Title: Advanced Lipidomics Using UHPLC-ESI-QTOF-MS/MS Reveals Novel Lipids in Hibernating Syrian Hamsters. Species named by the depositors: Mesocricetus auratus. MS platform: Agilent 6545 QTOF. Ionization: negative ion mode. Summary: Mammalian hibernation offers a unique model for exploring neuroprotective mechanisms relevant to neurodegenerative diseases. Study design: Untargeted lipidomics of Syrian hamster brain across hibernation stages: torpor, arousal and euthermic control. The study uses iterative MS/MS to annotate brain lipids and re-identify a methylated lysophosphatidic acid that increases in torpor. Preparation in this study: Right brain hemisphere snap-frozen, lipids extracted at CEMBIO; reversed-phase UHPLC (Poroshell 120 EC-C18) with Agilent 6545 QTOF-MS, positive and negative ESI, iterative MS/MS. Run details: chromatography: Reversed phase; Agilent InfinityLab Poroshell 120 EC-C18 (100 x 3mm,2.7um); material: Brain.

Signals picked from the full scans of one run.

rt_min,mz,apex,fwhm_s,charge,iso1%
10.32,833.610,8.6e2,11,-,-
10.34,627.530,5.8e2,15,-,-
10.35,776.580,9.2e2,11,1,49
10.35,253.082,5.6e2,5,-,-
10.37,551.011,7.7e2,11,-,-
10.37,824.616,5.9e2,14,-,-
10.37,806.591,1.7e3,11,1,54
10.37,96.960,6.9e2,11,-,-
10.38,695.545,7.8e2,19,-,-
10.40,469.027,1.4e3,69,-,-
10.40,439.378,7.0e2,7,-,-
10.40,675.021,6.8e2,68,-,-
10.40,96.976,1.7e3,92,-,-
10.42,156.942,6.9e2,41,-,-
10.42,427.017,6.0e2,10,-,-
10.43,782.613,6.5e2,9,-,-
10.43,582.368,6.3e2,12,-,-
10.43,116.972,6.2e2,9,-,-
10.44,149.979,1.3e3,24,-,-
10.46,797.588,6.0e2,12,-,-
10.47,429.014,8.2e2,30,-,-
10.47,796.585,1.1e3,11,-,-
10.49,65.002,1.1e3,3,-,-
10.51,119.924,1.2e3,11,-,-
10.51,253.082,5.8e2,17,-,-
10.52,172.998,5.7e2,16,-,-
10.52,347.011,1.5e3,54,-,-
10.52,792.549,1.5e3,11,1,58
10.52,765.528,1.0e3,10,-,-
10.53,791.579,8.9e2,8,-,-
10.54,843.544,8.1e2,5,-,-
10.54,865.580,6.7e2,10,1,57
10.54,801.628,6.4e2,11,-,-
10.54,468.281,1.3e3,17,-,-
10.56,815.566,8.5e2,10,1,52
10.56,180.975,8.0e2,8,-,-
10.56,451.328,5.9e2,21,-,-
10.57,962.620,1.5e3,9,1,61
10.57,410.407,7.6e2,25,-,-
10.58,803.599,6.4e2,11,-,-
10.58,365.267,6.1e2,9,-,-
10.58,800.624,1.3e3,8,-,-
10.58,883.624,1.1e3,9,-,-
10.59,170.833,7.5e2,13,-,-
10.59,96.960,6.3e2,8,-,-
10.60,731.549,6.8e2,8,-,-
10.60,988.635,7.5e2,8,1,84
10.61,409.404,1.8e3,26,-,-
10.62,110.007,7.9e2,8,-,-
10.63,146.967,9.0e2,9,-,-
10.64,909.639,6.3e2,9,-,-
10.64,593.019,1.0e3,47,-,-
10.65,636.556,2.5e3,10,1,47
10.65,172.830,7.7e2,13,-,-
10.66,511.017,1.2e3,48,-,-
10.66,143.991,7.9e2,37,-,-
10.67,345.015,6.8e2,6,-,-
10.67,411.347,6.0e2,10,-,-
10.67,802.595,6.4e2,14,-,-
10.68,639.531,9.2e2,8,-,-
10.68,1006.009,6.9e2,46,-,-
10.68,158.938,6.6e2,19,-,-
10.69,914.611,1.0e3,10,-,-
10.70,832.606,2.9e3,13,1,56
10.71,469.300,8.0e2,19,-,-
10.71,352.998,5.7e2,19,-,-
10.73,755.562,7.5e2,8,-,-
10.74,750.543,1.8e3,10,-,-
10.74,779.599,7.9e2,10,-,-
10.75,778.595,1.6e3,10,-,-
10.76,891.595,9.2e2,14,-,-
10.76,941.003,2.5e3,104,-,-
10.77,751.547,7.8e2,10,-,-
10.78,793.544,5.9e2,15,-,-
10.78,228.938,8.9e2,15,-,-
10.79,674.512,9.3e2,8,-,-
10.81,791.544,1.2e3,16,-,-
10.81,818.564,1.5e3,14,-,-
10.85,499.451,7.3e2,8,-,-
10.85,817.595,1.1e3,15,-,-
10.85,178.944,5.6e2,16,-,-
10.86,123.969,5.8e2,9,-,-
10.87,89.024,8.7e2,2,-,-
10.88,841.583,6.9e2,12,1,57
10.89,816.591,3.4e3,15,-,-
10.89,856.546,2.0e3,10,-,-
10.89,147.004,1.1e3,49,-,-
10.90,938.548,9.0e2,8,-,-
10.90,168.972,2.4e3,50,-,-
10.90,101.967,1.1e3,25,-,-
10.91,857.549,1.1e3,11,-,-
10.91,172.998,6.2e2,18,-,-
10.91,182.970,8.6e2,7,-,-
10.91,279.232,5.8e2,25,-,-
10.92,819.567,7.4e2,13,-,-
10.92,369.300,5.9e2,26,-,-
10.92,869.559,6.0e2,14,-,-
10.93,894.623,1.8e3,11,1,35
10.93,997.012,8.4e2,95,-,-
10.93,124.967,6.4e2,1,-,-
10.94,223.019,9.2e2,15,-,-
10.94,154.947,6.0e2,41,-,-
10.95,116.928,1.6e3,26,-,-
10.95,974.621,7.5e2,10,-,-
10.95,918.633,1.5e3,11,-,-
10.96,183.004,6.6e2,6,-,-
10.97,919.636,9.9e2,9,-,-
10.97,517.297,6.5e2,15,-,-
10.98,102.965,7.6e2,8,-,-
10.98,180.939,6.1e2,8,-,-
10.99,120.039,6.7e2,12,-,-
11.00,174.953,5.9e2,7,-,-
11.01,167.975,7.6e2,2,-,-
11.02,185.154,6.5e2,4,-,-
11.04,127.076,5.7e2,4,-,-
11.04,87.045,8.8e2,21,-,-
11.04,805.615,3.2e3,14,-,-
11.05,79.965,5.6e2,17,-,-
11.05,730.538,7.2e2,9,-,-
11.05,176.949,6.4e2,20,-,-
11.06,968.616,9.4e2,11,1,73
11.06,699.520,1.3e3,12,-,-
11.06,806.617,1.0e3,6,-,-
11.06,946.625,6.6e2,7,-,-
11.06,1028.540,6.2e2,10,-,-
11.07,946.537,8.6e2,8,1,55
11.07,110.007,6.0e2,5,-,-
11.07,783.534,1.6e3,10,-,-
11.07,865.540,1.1e3,8,-,-
11.08,887.617,1.2e3,15,-,-
11.08,469.301,1.1e3,2,-,-
11.08,866.628,2.4e3,7,1,31
11.08,1054.643,6.1e2,7,1,56
11.09,99.925,2.1e3,104,-,-
11.09,906.633,1.2e3,16,-,-
11.09,269.212,1.0e3,3,-,-
11.09,784.536,6.1e2,10,-,-
11.09,1050.618,5.6e2,13,-,-
11.10,864.535,1.8e3,10,-,-
11.11,972.641,2.2e3,8,1,60
11.11,842.607,6.5e2,6,-,-
11.12,199.170,5.8e2,19,-,-
11.13,841.603,1.1e3,11,-,-
11.13,482.298,7.3e2,17,-,-
11.13,157.122,6.0e2,32,-,-
11.15,132.923,6.3e2,21,-,-
11.16,886.614,2.5e3,15,-,-
11.16,470.278,2.1e3,29,1,39
11.16,101.933,1.4e3,5,-,-
11.16,519.279,8.5e2,14,1,43
11.16,101.060,5.8e2,1,-,-
11.16,844.580,5.7e2,11,-,-
11.17,994.641,3.6e3,8,1,63
11.18,934.619,2.2e3,8,1,55
11.18,126.058,1.3e3,15,-,-
11.18,815.618,9.8e2,8,-,-
11.18,854.577,9.1e2,6,-,-
11.18,1076.639,7.3e2,9,-,-
11.18,271.227,6.1e2,40,-,-
11.20,792.554,3.8e3,8,1,52
11.20,858.639,2.6e3,5,-,-
11.20,1048.806,1.3e3,6,1,72
11.20,869.649,9.3e2,6,-,-
11.20,299.258,7.0e2,15,-,-
11.20,1090.849,6.1e2,5,-,-
11.20,1058.610,6.0e2,8,1,45
11.20,915.647,5.8e2,6,-,-
11.20,898.676,3.4e3,6,1,48
11.20,850.542,1.3e3,8,1,56
11.20,1062.821,1.1e3,7,1,72
11.20,1076.835,1.1e3,6,1,58
11.20,582.368,9.7e2,23,1,48
11.20,115.920,9.5e2,19,-,-
11.20,1098.625,9.3e2,9,1,61
11.20,1110.819,8.3e2,6,1,68
11.20,874.557,7.7e2,9,1,67
11.20,1016.622,2.5e3,8,1,60
11.20,1096.804,1.2e3,6,1,52
11.20,1054.884,8.0e2,6,1,73
11.20,853.543,7.6e2,6,-,-
11.20,1140.613,7.3e2,9,1,62
11.20,907.636,6.4e2,17,-,-
11.21,1082.789,9.3e2,7,-,-
11.22,956.612,2.8e3,5,1,76
11.22,1088.833,6.1e2,4,-,-
11.22,895.663,5.8e2,4,-,-
11.24,928.584,2.2e3,5,1,58
11.24,881.648,2.0e3,6,-,-
11.24,896.661,1.9e3,5,1,57
11.24,842.631,1.8e3,6,1,54
11.24,924.691,1.4e3,5,1,51
11.24,878.554,9.7e2,5,1,55
11.24,822.628,9.0e2,5,-,-
11.24,1524.179,8.1e2,5,1,74
11.24,876.557,7.8e2,5,1,57
11.24,1498.165,5.8e2,5,1,117
11.24,102.932,5.8e2,10,-,-
11.26,1042.639,1.5e3,7,1,56
11.26,960.635,1.4e3,8,1,63
11.26,187.097,7.4e2,17,-,-
